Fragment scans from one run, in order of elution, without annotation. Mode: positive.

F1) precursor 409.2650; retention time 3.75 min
M/Z & rel. int. \\
81.0699 & 48 \\
83.0492 & 35 \\
85.0649 & 57 \\
93.0698 & 60 \\
95.0492 & 63 \\
95.0854 & 59 \\
97.0647 & 39 \\
99.0439 & 90 \\
105.0697 & 44 \\
107.0854 & 79 \\
109.0646 & 79 \\
111.0801 & 60 \\
119.0853 & 49 \\
121.0647 & 43 \\
121.1010 & 41 \\
123.0803 & 100 \\
125.0594 & 36 \\
125.0959 & 98 \\
127.0752 & 47 \\
127.1117 & 36 \\
133.1013 & 54 \\
135.0802 & 55 \\
137.0963 & 38 \\
139.0750 & 39 \\
145.1013 & 40 \\
147.0799 & 37 \\
149.0962 & 75 \\
153.0912 & 45 \\
161.0964 & 43 \\
163.1110 & 46 \\
165.0903 & 47 \\
167.0698 & 62 \\
205.1214 & 37 \\
335.1825 & 37 \\
373.2406 & 44 \\
391.2060 & 64 \\

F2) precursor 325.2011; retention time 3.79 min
M/Z & rel. int. \\
81.0699 & 38 \\
83.0492 & 66 \\
85.0649 & 26 \\
91.0542 & 28 \\
93.0698 & 58 \\
95.0491 & 34 \\
95.0855 & 47 \\
97.0646 & 34 \\
99.0440 & 74 \\
105.0697 & 33 \\
107.0856 & 51 \\
109.0647 & 50 \\
109.1012 & 37 \\
111.0802 & 38 \\
119.0853 & 34 \\
121.0643 & 31 \\
123.0803 & 64 \\
125.0596 & 29 \\
125.0960 & 74 \\
127.1114 & 35 \\
133.1012 & 38 \\
135.0800 & 44 \\
137.0961 & 43 \\
139.0753 & 29 \\
145.1011 & 30 \\
149.0962 & 43 \\
151.0753 & 28 \\
151.1115 & 29 \\
161.0958 & 31 \\
165.0910 & 32 \\
179.1059 & 37 \\
181.0856 & 47 \\
289.1794 & 50 \\
307.1876 & 31 \\
307.2108 & 37 \\
325.1964 & 100 \\

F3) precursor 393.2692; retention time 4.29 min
M/Z & rel. int. \\
81.0700 & 44 \\
83.0493 & 34 \\
93.0699 & 53 \\
95.0491 & 42 \\
95.0854 & 54 \\
97.0647 & 30 \\
99.0440 & 65 \\
105.0699 & 35 \\
107.0855 & 67 \\
109.0647 & 55 \\
109.1011 & 29 \\
111.0804 & 37 \\
119.0855 & 44 \\
121.0645 & 29 \\
121.1012 & 50 \\
123.0803 & 59 \\
125.0960 & 77 \\
127.0751 & 28 \\
127.1115 & 58 \\
133.1009 & 45 \\
135.0803 & 42 \\
139.0751 & 34 \\
145.1011 & 39 \\
147.1167 & 36 \\
149.0960 & 49 \\
151.1115 & 31 \\
155.1066 & 27 \\
159.1168 & 36 \\
161.0961 & 29 \\
163.1113 & 48 \\
165.1272 & 28 \\
205.1223 & 47 \\
349.2349 & 40 \\
357.2438 & 28 \\
375.2563 & 41 \\
393.2638 & 100 \\

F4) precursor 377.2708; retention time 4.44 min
M/Z & rel. int. \\
81.0700 & 45 \\
85.0648 & 37 \\
93.0699 & 63 \\
95.0490 & 35 \\
95.0854 & 70 \\
97.0647 & 32 \\
99.0440 & 67 \\
105.0697 & 57 \\
107.0854 & 100 \\
109.0648 & 56 \\
109.1011 & 51 \\
119.0855 & 51 \\
121.1012 & 64 \\
123.0804 & 60 \\
125.0960 & 96 \\
127.0755 & 31 \\
127.1117 & 85 \\
131.0852 & 37 \\
133.1010 & 70 \\
135.0803 & 39 \\
135.1166 & 38 \\
137.0960 & 40 \\
141.0909 & 33 \\
145.1015 & 49 \\
147.1167 & 65 \\
149.0959 & 75 \\
151.1119 & 39 \\
155.1066 & 38 \\
159.1167 & 38 \\
163.1117 & 49 \\
165.1271 & 42 \\
171.1166 & 42 \\
173.1325 & 44 \\
189.1275 & 49 \\
193.1584 & 31 \\
359.2582 & 37 \\

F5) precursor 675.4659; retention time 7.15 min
M/Z & rel. int. \\
79.0461 & 31 \\
81.0700 & 55 \\
88.0125 & 31 \\
93.0701 & 60 \\
95.0856 & 97 \\
105.0699 & 59 \\
107.0853 & 83 \\
109.1011 & 100 \\
111.0806 & 43 \\
119.0851 & 54 \\
121.1009 & 78 \\
123.0802 & 44 \\
125.0957 & 58 \\
133.1021 & 46 \\
135.1158 & 45 \\
143.0858 & 39 \\
145.1011 & 82 \\
149.0957 & 50 \\
181.1581 & 41 \\
289.0804 & 40 \\
309.6852 & 39 \\
347.2196 & 56 \\
403.2463 & 51 \\

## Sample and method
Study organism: Homo sapiens
MS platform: Q Exactive
Preparation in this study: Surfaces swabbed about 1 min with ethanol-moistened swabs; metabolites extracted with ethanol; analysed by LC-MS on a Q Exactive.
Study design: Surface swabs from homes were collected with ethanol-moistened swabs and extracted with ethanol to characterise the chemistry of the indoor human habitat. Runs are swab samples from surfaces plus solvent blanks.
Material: surface swab
Setting: house
Extract: ethanol
Dataset: Homechem LCMS data
